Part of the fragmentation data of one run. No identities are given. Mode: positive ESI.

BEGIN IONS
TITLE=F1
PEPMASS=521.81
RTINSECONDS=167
409.60 100
297.54 63
504.24 55
425.97 52
395.68 44
433.25 44
309.73 40
351.50 22
165.58 17
314.66 12
300.44 11
339.73 10
457.86 8
389.20 4
END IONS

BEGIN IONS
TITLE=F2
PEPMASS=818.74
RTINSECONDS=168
384.98 100
800.18 92
788.98 57
392.02 57
774.16 48
737.12 47
809.94 45
706.08 31
735.71 26
688.18 24
359.62 23
631.14 17
704.13 9
END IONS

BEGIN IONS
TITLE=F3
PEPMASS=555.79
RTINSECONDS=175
556.02 100
325.75 33
396.67 24
390.88 18
344.08 15
195.76 13
251.84 11
524.11 8
284.41 8
342.77 7
326.84 7
515.32 7
310.61 6
330.10 5
537.08 5
345.90 5
254.91 4
482.79 3
337.92 3
END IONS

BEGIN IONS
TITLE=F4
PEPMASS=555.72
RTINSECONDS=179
506.83 100
502.03 98
326.67 95
430.49 92
524.09 89
371.34 76
443.67 66
528.82 62
492.09 58
390.76 57
519.66 48
419.22 44
309.94 38
369.91 36
537.66 33
505.03 30
338.99 26
404.76 23
229.63 20
441.09 17
546.95 14
END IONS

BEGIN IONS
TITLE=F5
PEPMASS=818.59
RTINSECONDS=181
430.00 100
508.21 60
698.08 57
399.69 45
673.07 26
818.90 26
478.98 24
798.81 22
655.87 20
759.45 17
423.98 5
END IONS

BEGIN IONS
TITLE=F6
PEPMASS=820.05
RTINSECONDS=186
775.39 100
820.14 80
573.62 76
753.34 69
654.07 45
726.85 41
692.74 26
753.95 22
END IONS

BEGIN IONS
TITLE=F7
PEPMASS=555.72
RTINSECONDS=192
390.77 100
369.81 97
502.93 91
482.74 76
311.75 67
440.03 49
551.09 46
548.89 41
325.79 40
440.89 40
466.86 39
204.56 39
330.46 34
524.07 34
273.49 28
423.03 24
212.62 23
492.69 22
436.66 21
361.95 21
278.61 17
537.97 15
326.92 10
360.03 9
357.18 9
END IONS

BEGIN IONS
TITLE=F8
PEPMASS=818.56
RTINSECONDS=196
480.15 100
818.40 96
735.30 55
808.25 51
809.03 50
802.80 44
370.71 41
700.67 38
460.66 25
428.09 25
392.67 23
681.69 11
END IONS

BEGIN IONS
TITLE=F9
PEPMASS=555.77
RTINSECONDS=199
556.15 100
390.82 73
395.77 39
328.94 27
343.82 26
467.03 22
504.93 22
297.49 20
539.02 17
440.04 17
245.84 17
326.08 16
423.67 14
371.88 13
537.77 12
300.38 11
522.62 10
520.48 8
389.85 7
165.44 7
278.57 7
438.21 6
356.90 6
319.55 5
458.10 5
170.54 4
392.66 3
508.88 3
524.36 3
434.99 3
341.55 2
END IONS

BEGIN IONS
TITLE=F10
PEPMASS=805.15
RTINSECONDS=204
413.92 100
412.98 84
805.11 16
760.22 4
789.49 4
786.16 3
END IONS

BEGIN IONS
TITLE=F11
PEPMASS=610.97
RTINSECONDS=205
355.80 100
611.00 78
386.36 40
354.77 36
285.22 31
298.45 30
372.34 16
238.44 15
593.71 15
373.57 15
313.41 8
371.48 8
577.88 7
387.13 5
299.45 4
370.55 4
END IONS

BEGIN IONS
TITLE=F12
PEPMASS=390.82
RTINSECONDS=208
148.86 100
278.60 78
166.63 47
260.42 26
112.56 4
259.60 4
END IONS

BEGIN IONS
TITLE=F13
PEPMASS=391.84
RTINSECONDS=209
278.64 100
148.85 69
260.37 51
166.61 30
259.18 8
112.45 5
END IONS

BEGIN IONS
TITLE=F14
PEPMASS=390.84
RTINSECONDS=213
148.88 100
278.62 92
166.65 47
260.36 29
112.69 5
180.68 4
162.96 3
END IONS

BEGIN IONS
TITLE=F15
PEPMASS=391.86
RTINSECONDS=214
278.62 100
148.86 73
260.41 61
166.65 35
259.44 8
112.49 6
END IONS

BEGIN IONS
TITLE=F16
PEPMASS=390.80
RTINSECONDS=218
148.89 100
278.63 86
166.63 53
260.45 22
112.67 6
259.71 6
180.45 4
162.96 3
END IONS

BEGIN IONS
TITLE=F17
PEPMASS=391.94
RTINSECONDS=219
278.66 100
148.86 79
260.50 52
166.68 31
259.83 11
278.02 6
112.56 5
257.86 5
END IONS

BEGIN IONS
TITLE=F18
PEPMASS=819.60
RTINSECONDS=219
819.35 100
451.05 68
800.79 60
622.87 45
493.88 33
434.96 31
703.87 26
690.66 25
757.00 25
761.21 24
391.07 10
670.87 6
END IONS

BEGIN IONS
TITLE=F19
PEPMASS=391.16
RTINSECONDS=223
148.87 100
278.61 98
166.65 49
260.45 36
259.76 9
112.66 5
180.68 4
258.73 4
358.68 3
END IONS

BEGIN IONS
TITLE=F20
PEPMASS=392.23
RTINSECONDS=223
278.69 100
148.86 80
260.37 68
166.59 27
279.71 27
149.88 12
112.41 10
261.38 7
167.56 6
258.25 5
END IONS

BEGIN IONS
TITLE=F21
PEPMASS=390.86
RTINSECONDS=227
148.84 100
278.62 76
166.65 52
260.25 31
277.72 4
112.67 4
END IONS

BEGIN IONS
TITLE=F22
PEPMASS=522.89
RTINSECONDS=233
390.80 100
523.04 46
409.63 14
391.67 12
405.14 8
301.63 7
336.14 7
349.01 4
327.22 4
410.62 4
389.90 4
396.80 4
425.59 3
503.93 3
END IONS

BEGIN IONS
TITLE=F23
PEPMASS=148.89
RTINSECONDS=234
148.82 100
85.77 6
132.20 6
121.77 5
103.65 3
132.81 3
100.68 3
116.55 2
120.73 1
134.73 1
104.88 1
END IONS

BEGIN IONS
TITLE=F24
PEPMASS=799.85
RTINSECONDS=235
686.62 100
684.92 93
671.58 74
567.35 53
END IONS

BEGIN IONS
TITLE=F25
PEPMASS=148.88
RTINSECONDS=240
148.80 100
85.79 9
104.86 8
132.91 6
116.56 4
120.89 4
100.11 4
133.77 2
121.69 2
134.44 2
107.04 1
END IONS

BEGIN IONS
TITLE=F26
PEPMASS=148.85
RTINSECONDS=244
148.84 100
116.63 12
130.60 6
85.76 6
147.10 5
121.70 3
129.82 2
134.46 2
100.76 2
132.54 2
END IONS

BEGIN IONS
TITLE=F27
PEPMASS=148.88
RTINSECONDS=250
148.85 100
130.51 6
104.81 5
86.14 4
116.68 3
100.63 3
134.68 3
133.70 2
99.78 2
146.79 1
121.94 1
END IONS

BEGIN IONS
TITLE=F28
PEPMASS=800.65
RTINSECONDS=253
743.09 100
747.06 69
457.85 58
668.74 56
756.90 52
482.08 44
773.25 38
513.04 32
688.98 26
537.92 16
END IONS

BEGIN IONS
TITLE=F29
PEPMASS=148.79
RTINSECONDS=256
148.84 100
130.77 6
85.73 5
134.34 3
147.04 2
116.64 2
129.29 1
100.77 1
END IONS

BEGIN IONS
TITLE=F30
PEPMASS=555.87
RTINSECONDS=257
390.69 100
555.94 16
327.77 14
425.92 10
417.23 9
372.08 6
442.51 6
443.39 5
326.59 4
165.81 4
217.88 3
512.96 3
END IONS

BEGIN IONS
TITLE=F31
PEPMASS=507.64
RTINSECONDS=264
391.76 100
390.60 57
507.94 35
398.94 34
337.09 26
165.78 25
489.18 22
351.70 19
345.32 18
170.95 17
444.52 16
337.75 15
326.48 15
429.84 11
475.02 9
301.42 8
262.92 7
445.83 6
475.83 6
408.99 6
392.70 6
459.04 5
381.56 4
END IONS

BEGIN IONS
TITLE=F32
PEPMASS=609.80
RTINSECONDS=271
354.77 100
298.17 56
386.31 23
370.66 23
609.85 15
591.10 14
535.36 13
371.96 10
280.50 9
208.62 7
369.03 7
238.42 7
222.70 7
296.70 6
576.60 6
592.01 5
360.72 4
END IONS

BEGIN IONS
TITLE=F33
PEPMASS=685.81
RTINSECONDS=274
429.77 100
428.78 59
430.70 34
358.66 16
355.67 14
445.17 9
359.53 8
496.64 8
445.84 7
461.58 7
459.72 7
667.56 6
685.69 6
360.46 5
267.06 5
284.43 4
354.55 4
285.93 4
370.81 4
373.33 3
372.41 3
END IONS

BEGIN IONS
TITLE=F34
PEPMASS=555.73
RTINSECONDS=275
390.88 100
519.73 51
327.47 50
434.33 33
452.07 30
266.50 28
451.03 26
370.96 23
371.83 20
491.14 18
338.79 18
539.18 17
502.93 16
355.73 15
238.70 11
547.04 11
425.00 9
405.88 8
374.99 8
524.26 6
537.60 6
344.16 4
294.96 4
END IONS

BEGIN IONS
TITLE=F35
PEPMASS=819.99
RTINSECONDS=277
589.56 100
820.16 86
510.06 72
669.92 64
654.87 56
776.13 54
497.72 50
705.00 40
703.91 37
343.08 18
END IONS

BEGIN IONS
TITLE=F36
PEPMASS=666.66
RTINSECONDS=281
666.44 100
532.84 59
610.27 11
535.00 11
400.19 7
648.19 6
END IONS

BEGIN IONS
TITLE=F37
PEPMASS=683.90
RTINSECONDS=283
428.74 100
358.44 21
683.75 13
354.86 7
372.32 5
460.39 4
284.55 4
340.69 3
357.57 3
END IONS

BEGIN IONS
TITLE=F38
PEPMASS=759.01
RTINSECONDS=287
502.67 100
298.53 71
428.74 47
503.68 27
299.51 23
312.57 20
280.84 19
429.76 15
358.38 15
740.59 14
354.85 10
759.31 7
414.79 6
266.75 5
297.21 5
267.61 4
758.69 4
359.02 4
724.70 4
297.89 4
342.96 4
756.99 3
295.62 3
264.85 3
END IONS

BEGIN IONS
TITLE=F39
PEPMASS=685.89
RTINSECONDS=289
429.87 100
430.81 91
428.75 74
359.44 25
685.78 20
360.54 18
355.58 14
356.81 11
354.72 10
357.84 9
358.50 8
298.98 7
667.30 7
445.61 6
284.96 5
372.70 5
383.41 4
444.57 4
340.85 4
294.92 4
END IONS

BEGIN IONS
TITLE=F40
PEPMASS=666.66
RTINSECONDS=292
301.76 100
605.83 98
585.83 76
518.94 66
552.11 65
524.50 56
420.95 49
531.77 34
531.06 25
619.99 12
END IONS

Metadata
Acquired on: LCQ Advantage
Treatment: untreated
Run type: medium control
Data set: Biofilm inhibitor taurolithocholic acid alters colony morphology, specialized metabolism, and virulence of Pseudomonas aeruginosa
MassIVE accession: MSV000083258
